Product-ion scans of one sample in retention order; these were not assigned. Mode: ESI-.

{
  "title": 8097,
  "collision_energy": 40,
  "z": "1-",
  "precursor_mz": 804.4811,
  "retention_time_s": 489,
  "mz_array": [78.958,79.876,152.995,216.905,255.235,277.220,279.236,281.249,300.977,301.019,407.956,553.395,672.153,678.614,710.332],
  "intensity_array": [27,16,22,16,24,29,39,100,97,30,19,18,18,18,35]
}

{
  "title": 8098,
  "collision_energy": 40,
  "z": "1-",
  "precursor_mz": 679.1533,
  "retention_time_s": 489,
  "mz_array": [112.986,300.968,301.010,574.164],
  "intensity_array": [58,76,100,45]
}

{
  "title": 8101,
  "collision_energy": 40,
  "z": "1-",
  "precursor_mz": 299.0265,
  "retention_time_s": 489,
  "mz_array": [57.035,72.905,79.956,82.020,94.925,150.988,204.990,208.978,215.176,237.222,250.997,259.002,266.968,278.989,280.239,281.214,282.995,299.031],
  "intensity_array": [6,6,6,5,10,25,6,9,59,33,7,12,18,17,10,10,51,100]
}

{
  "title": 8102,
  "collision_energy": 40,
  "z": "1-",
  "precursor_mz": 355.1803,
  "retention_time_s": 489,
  "mz_array": [130.132,142.049,160.978,172.977,183.049,190.993,210.999,215.027,218.953,218.985,266.988,271.231,274.997,287.255,291.099,300.979,314.994,319.127,321.142,323.160,325.175,327.190,334.998,353.165,355.180],
  "intensity_array": [2,2,5,3,2,2,3,5,2,6,3,4,4,3,3,10,4,3,6,10,10,7,4,16,100]
}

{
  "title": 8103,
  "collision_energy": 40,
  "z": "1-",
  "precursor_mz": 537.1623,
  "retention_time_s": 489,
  "mz_array": [97.970,112.984,146.962,167.207,174.958,214.931,248.963,265.151,300.991,333.142,333.206,355.180,401.190,423.174,469.181],
  "intensity_array": [7,63,23,8,35,100,21,20,31,10,16,57,26,14,16]
}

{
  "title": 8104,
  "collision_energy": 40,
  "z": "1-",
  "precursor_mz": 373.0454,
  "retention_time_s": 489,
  "mz_array": [79.051,82.023,110.976,133.917,146.960,168.937,174.955,208.979,214.886,214.926,214.962,225.007,264.992,266.965,301.000,304.915,312.993,352.995,357.015,358.999,373.051],
  "intensity_array": [9,9,16,10,68,8,100,38,10,46,15,48,15,16,16,72,20,14,86,18,31]
}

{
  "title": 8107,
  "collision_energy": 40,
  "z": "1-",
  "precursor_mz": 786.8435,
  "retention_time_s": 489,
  "mz_array": [109.056,300.981,473.576,710.128],
  "intensity_array": [15,100,18,18]
}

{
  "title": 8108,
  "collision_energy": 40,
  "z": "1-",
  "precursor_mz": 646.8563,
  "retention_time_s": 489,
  "mz_array": [50.061,80.875,92.892,95.047,301.005,396.708,417.098,459.825,471.315],
  "intensity_array": [16,20,15,16,100,18,18,19,18]
}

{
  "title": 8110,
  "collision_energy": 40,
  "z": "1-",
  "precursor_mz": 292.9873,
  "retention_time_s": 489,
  "mz_array": [78.989,83.954,89.023,92.995,96.959,156.998,157.011,162.118,178.995,221.156,249.225,252.994,272.999,291.199,292.989],
  "intensity_array": [6,7,85,8,100,11,45,6,7,8,7,19,15,20,22]
}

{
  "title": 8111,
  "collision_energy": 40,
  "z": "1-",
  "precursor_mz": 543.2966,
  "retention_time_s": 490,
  "mz_array": [99.082,112.984,124.930,134.037,158.858,160.017,171.122,174.007,175.041,180.974,193.053,199.124,248.965,271.228,300.983,339.215,407.210,543.298],
  "intensity_array": [4,100,4,6,4,4,4,4,6,11,6,4,6,61,20,70,15,24]
}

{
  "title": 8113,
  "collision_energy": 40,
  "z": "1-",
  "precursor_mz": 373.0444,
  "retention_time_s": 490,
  "mz_array": [74.990,77.028,91.021,110.976,118.966,134.043,146.960,150.988,174.956,208.979,225.008,228.991,248.999,266.989,282.996,292.988,300.995,304.916,312.995,332.996,352.991,357.014,358.998],
  "intensity_array": [9,9,9,10,13,10,65,9,100,27,50,18,11,13,11,15,46,69,23,10,17,85,12]
}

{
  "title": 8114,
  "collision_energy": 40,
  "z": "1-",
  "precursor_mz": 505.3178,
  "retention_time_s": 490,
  "mz_array": [136.932,140.008,146.962,158.816,164.927,174.958,232.918,242.945,283.002,300.903,300.991,445.267,505.314],
  "intensity_array": [38,18,29,18,100,74,61,24,18,26,99,34,86]
}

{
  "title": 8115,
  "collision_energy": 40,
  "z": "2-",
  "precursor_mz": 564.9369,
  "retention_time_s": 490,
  "mz_array": [82.134,89.024,90.175,92.738,102.448,112.985,126.041,157.013,213.274,213.309,213.345,213.373,213.413,213.451,213.482,221.609,221.632,237.222,242.237,271.229,279.237,292.990,300.969,301.012,301.026,360.982,504.315,818.196],
  "intensity_array": [13,48,12,13,14,28,15,44,13,15,13,24,100,32,17,31,32,13,13,28,41,23,14,11,12,15,33,17]
}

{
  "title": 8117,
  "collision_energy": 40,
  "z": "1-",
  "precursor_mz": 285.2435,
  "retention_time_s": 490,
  "mz_array": [120.961,148.957,178.993,213.921,213.948,216.947,216.991,239.238,244.988,264.995,267.233,283.232,285.244],
  "intensity_array": [1,4,1,2,2,1,1,2,1,1,2,1,100]
}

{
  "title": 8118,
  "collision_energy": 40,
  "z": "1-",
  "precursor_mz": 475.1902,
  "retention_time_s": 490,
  "mz_array": [62.944,99.081,112.985,161.116,176.981,215.852,215.878,225.222,271.228,300.981,339.215,414.996],
  "intensity_array": [5,6,83,5,4,31,18,5,92,8,100,5]
}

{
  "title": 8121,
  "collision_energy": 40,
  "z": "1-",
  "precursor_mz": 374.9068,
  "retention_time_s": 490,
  "mz_array": [81.033,102.956,112.985,122.036,170.945,238.933,301.001,331.343,333.316],
  "intensity_array": [28,37,7,23,8,8,17,14,100]
}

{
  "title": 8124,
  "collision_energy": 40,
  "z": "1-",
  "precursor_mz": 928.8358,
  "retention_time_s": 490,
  "mz_array": [79.050,90.924,96.927,300.977,335.397,520.055,709.925],
  "intensity_array": [18,13,16,100,17,22,21]
}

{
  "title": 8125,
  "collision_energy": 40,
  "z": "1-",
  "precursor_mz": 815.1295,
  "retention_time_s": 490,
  "mz_array": [63.945,213.784,213.810,301.003,392.845,472.834,547.875,556.990],
  "intensity_array": [9,64,100,36,10,11,10,12]
}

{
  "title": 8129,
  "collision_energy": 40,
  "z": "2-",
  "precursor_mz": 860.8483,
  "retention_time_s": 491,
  "mz_array": [143.643,233.984,300.964,301.005,490.350,622.296,631.992,634.699,710.322,1165.081,1351.521],
  "intensity_array": [17,19,46,100,20,19,21,24,32,20,19]
}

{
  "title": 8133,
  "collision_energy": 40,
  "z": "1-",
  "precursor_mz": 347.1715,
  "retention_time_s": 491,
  "mz_array": [266.990,278.991,279.167,300.966,301.008,301.170,306.983,326.989,334.310],
  "intensity_array": [16,28,58,38,100,20,28,39,19]
}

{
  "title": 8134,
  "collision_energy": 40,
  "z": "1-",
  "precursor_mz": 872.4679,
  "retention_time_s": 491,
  "mz_array": [62.384,81.268,108.246,147.465,165.308,194.833,216.397,216.422,217.087,301.003],
  "intensity_array": [24,19,16,19,15,16,100,45,17,49]
}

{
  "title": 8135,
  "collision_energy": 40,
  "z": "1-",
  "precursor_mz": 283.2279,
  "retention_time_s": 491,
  "mz_array": [75.998,84.075,101.903,126.153,166.992,178.995,179.014,194.988,199.000,202.994,208.822,214.994,216.087,216.988,235.000,242.988,254.988,262.996,268.039,283.229],
  "intensity_array": [3,4,4,4,6,5,7,8,4,5,4,8,39,18,7,7,6,12,7,100]
}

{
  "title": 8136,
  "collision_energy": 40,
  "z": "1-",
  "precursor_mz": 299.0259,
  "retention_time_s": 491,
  "mz_array": [79.957,94.925,139.001,150.989,152.968,173.143,208.980,232.988,237.226,238.996,259.005,266.969,278.991,280.241,282.996],
  "intensity_array": [24,37,14,51,16,15,22,19,38,32,19,34,60,27,100]
}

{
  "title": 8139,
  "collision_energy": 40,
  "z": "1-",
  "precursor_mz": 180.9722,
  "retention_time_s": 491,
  "mz_array": [112.984],
  "intensity_array": [100]
}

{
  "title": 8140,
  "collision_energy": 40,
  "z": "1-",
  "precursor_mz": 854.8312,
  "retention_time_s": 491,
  "mz_array": [137.977,216.044,300.995,421.848,761.308],
  "intensity_array": [9,100,24,10,9]
}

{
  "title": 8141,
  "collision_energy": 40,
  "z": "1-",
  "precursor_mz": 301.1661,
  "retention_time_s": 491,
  "mz_array": [136.931,146.962,164.926,166.994,174.957,213.000,217.071,240.990,260.999,270.736,280.987,281.008,284.994,285.134,301.166],
  "intensity_array": [22,8,56,5,7,5,64,19,6,5,8,7,4,29,100]
}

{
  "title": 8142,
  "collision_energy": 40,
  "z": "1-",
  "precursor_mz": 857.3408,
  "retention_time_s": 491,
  "mz_array": [78.958,152.996,154.092,159.003,241.013,279.237,300.967,301.006,732.682,752.164],
  "intensity_array": [58,30,28,26,35,100,51,40,28,24]
}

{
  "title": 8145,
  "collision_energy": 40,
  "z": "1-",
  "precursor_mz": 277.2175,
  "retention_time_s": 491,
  "mz_array": [54.917,79.957,85.978,103.970,120.021,121.028,140.996,190.994,192.991,209.004,216.992,228.990,236.998,256.987,277.221],
  "intensity_array": [4,7,4,4,5,29,5,5,14,5,8,5,6,11,100]
}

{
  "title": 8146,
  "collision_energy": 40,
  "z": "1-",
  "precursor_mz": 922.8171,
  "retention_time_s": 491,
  "mz_array": [126.826,160.094,166.119,180.943,301.001,618.372,835.881],
  "intensity_array": [21,21,21,22,100,31,23]
}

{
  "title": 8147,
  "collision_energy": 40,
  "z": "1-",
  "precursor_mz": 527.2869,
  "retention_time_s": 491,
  "mz_array": [85.028,100.868,102.956,221.810,239.005,277.219,297.784,300.984,391.264,487.676],
  "intensity_array": [17,17,18,16,16,34,17,100,25,18]
}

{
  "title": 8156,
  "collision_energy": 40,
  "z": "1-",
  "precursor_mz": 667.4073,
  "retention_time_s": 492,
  "mz_array": [56.009,59.945,81.990,88.986,193.209,228.793,300.977,301.018,341.116],
  "intensity_array": [16,16,19,18,18,20,100,27,20]
}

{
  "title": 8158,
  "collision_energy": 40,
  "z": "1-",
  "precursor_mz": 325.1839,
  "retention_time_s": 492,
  "mz_array": [122.958,173.145,183.014,197.029,228.990,264.991,300.990,304.989,325.184],
  "intensity_array": [4,4,17,13,6,11,17,14,100]
}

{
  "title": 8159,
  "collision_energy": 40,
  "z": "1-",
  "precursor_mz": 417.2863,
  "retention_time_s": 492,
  "mz_array": [137.117,200.956,290.989,300.969,301.009,376.990,397.000],
  "intensity_array": [48,50,45,94,56,66,100]
}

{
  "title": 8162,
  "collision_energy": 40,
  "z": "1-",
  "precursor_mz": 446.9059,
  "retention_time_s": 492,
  "mz_array": [118.965,146.960,174.955,225.007,242.943,310.930,311.188],
  "intensity_array": [4,48,100,8,47,7,3]
}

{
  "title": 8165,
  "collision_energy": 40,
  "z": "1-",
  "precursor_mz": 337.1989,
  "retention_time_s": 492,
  "mz_array": [83.050,90.971,96.959,132.980,187.213,200.969,215.805,215.830,225.224,228.990,251.204,252.992,268.987,269.212,276.992,297.002,300.970,301.007,316.988,337.200],
  "intensity_array": [16,5,10,17,6,16,13,59,8,7,13,8,6,100,9,7,11,12,16,66]
}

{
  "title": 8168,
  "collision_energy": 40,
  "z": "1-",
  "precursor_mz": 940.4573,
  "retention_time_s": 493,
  "mz_array": [69.503,130.249,202.424,214.577,286.437,300.979,423.425,652.159],
  "intensity_array": [8,8,7,100,8,21,8,8]
}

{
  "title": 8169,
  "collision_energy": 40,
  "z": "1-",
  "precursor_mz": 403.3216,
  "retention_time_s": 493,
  "mz_array": [112.986,130.945,300.976,333.323,333.764,335.227,342.988,375.327,383.005,403.324],
  "intensity_array": [9,11,11,9,9,10,9,86,9,100]
}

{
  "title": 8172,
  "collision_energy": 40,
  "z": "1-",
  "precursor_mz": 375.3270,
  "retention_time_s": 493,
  "mz_array": [81.033,102.955,122.037,216.160,331.339,333.316,375.327],
  "intensity_array": [2,1,1,2,1,6,100]
}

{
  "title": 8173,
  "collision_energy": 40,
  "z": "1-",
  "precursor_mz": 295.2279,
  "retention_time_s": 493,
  "mz_array": [86.993,102.988,114.988,125.097,130.983,141.129,151.113,155.145,158.978,164.928,178.994,206.989,220.805,220.829,226.966,251.241,254.990,274.998,277.222,295.228],
  "intensity_array": [1,1,2,1,6,1,1,1,12,1,1,1,1,1,2,1,1,1,1,100]
}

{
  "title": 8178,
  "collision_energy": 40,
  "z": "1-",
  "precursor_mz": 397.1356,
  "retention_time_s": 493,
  "mz_array": [59.013,71.013,89.024,90.933,96.960,101.024,113.024,167.088,192.931,235.084,268.988,288.993,300.970,301.011,356.998,365.428,376.987,397.137],
  "intensity_array": [31,15,18,19,13,24,11,10,23,13,8,11,21,17,8,10,11,100]
}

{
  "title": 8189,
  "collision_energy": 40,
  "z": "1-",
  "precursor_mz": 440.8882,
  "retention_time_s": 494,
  "mz_array": [71.887,78.007,110.976,118.966,146.960,174.955,195.036,206.234,215.881,215.908,262.856,300.998,304.914],
  "intensity_array": [5,6,8,8,58,100,6,7,17,57,7,21,83]
}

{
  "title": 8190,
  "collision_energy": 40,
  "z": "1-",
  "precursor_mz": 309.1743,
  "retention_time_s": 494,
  "mz_array": [56.975,79.956,96.959,104.953,110.976,112.986,172.942,174.957,178.950,183.051,204.991,224.998,240.935,240.992,268.985,288.995,291.202,300.968,301.011,309.174],
  "intensity_array": [3,3,48,68,12,7,5,5,5,3,6,4,10,6,4,10,3,9,14,100]
}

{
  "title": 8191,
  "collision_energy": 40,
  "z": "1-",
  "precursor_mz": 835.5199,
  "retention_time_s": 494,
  "mz_array": [63.051,226.184,300.979,474.008,682.348],
  "intensity_array": [24,28,100,30,31]
}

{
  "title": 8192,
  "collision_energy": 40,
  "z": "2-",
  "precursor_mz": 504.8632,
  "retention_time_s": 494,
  "mz_array": [78.585,110.166,136.932,146.962,152.996,164.926,174.958,182.935,193.122,213.656,213.690,213.727,213.765,221.610,221.632,231.316,232.916,242.947,272.177,279.235,282.997,300.906,300.992,302.449,563.098,747.269],
  "intensity_array": [14,14,13,40,17,100,53,14,15,18,35,97,23,36,29,18,34,22,17,34,15,27,47,16,17,16]
}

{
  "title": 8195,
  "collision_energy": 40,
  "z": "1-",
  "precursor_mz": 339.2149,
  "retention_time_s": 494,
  "mz_array": [59.013,183.013,225.224,269.213,271.228,278.989,297.246,298.994,300.985,339.215],
  "intensity_array": [12,5,7,3,100,5,7,3,5,58]
}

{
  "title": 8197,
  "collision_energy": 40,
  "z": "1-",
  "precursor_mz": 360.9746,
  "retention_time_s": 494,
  "mz_array": [89.023,96.960,112.986,157.011,293.182,293.216,300.968,301.010,320.999,340.996],
  "intensity_array": [97,16,12,100,31,17,22,31,18,19]
}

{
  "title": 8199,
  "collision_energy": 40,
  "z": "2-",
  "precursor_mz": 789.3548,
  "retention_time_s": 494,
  "mz_array": [198.862,215.372,300.962,300.997,1094.672],
  "intensity_array": [8,100,9,26,9]
}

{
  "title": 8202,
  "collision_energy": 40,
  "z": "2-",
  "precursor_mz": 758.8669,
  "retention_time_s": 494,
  "mz_array": [127.614,158.860,160.302,284.901,300.981,301.023,710.792,820.580,1015.365],
  "intensity_array": [18,20,19,21,100,34,37,26,20]
}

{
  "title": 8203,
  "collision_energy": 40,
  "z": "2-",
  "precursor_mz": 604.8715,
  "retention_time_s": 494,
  "mz_array": [83.730,92.864,122.350,129.941,140.132,221.601,221.622,300.949,301.003,439.724,1070.790],
  "intensity_array": [50,35,45,44,44,96,100,51,85,46,54]
}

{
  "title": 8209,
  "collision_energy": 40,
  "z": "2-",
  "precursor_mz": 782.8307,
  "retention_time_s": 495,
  "mz_array": [129.017,151.950,264.848,295.228,300.988,308.472,710.377,710.493,797.979,1452.364],
  "intensity_array": [10,13,11,13,100,12,17,14,12,12]
}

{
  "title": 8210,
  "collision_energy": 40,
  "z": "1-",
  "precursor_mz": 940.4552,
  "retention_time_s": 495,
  "mz_array": [90.989,301.002,412.914,512.804,710.136,726.328],
  "intensity_array": [15,100,16,17,24,17]
}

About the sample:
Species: Triticum aestivum
Mass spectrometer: Thermo Q Exactive HF-X Orbitrap
Study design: Two high-quality wheat cultivars with different processing quality were compared by untargeted metabolomics of mature grains. The design compares cultivar ZM7698 with ZM22 (the control), with six replicates each, in positive and negative ionisation modes.
Sample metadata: material: grain; extract: 80% methanol; strain: Zhengmai 7698; method: negative polarity, C18; chromatography: Reversed phase; Thermo Hypersil GOLD C18 (100 x 2.1mm, 1.9um)
Data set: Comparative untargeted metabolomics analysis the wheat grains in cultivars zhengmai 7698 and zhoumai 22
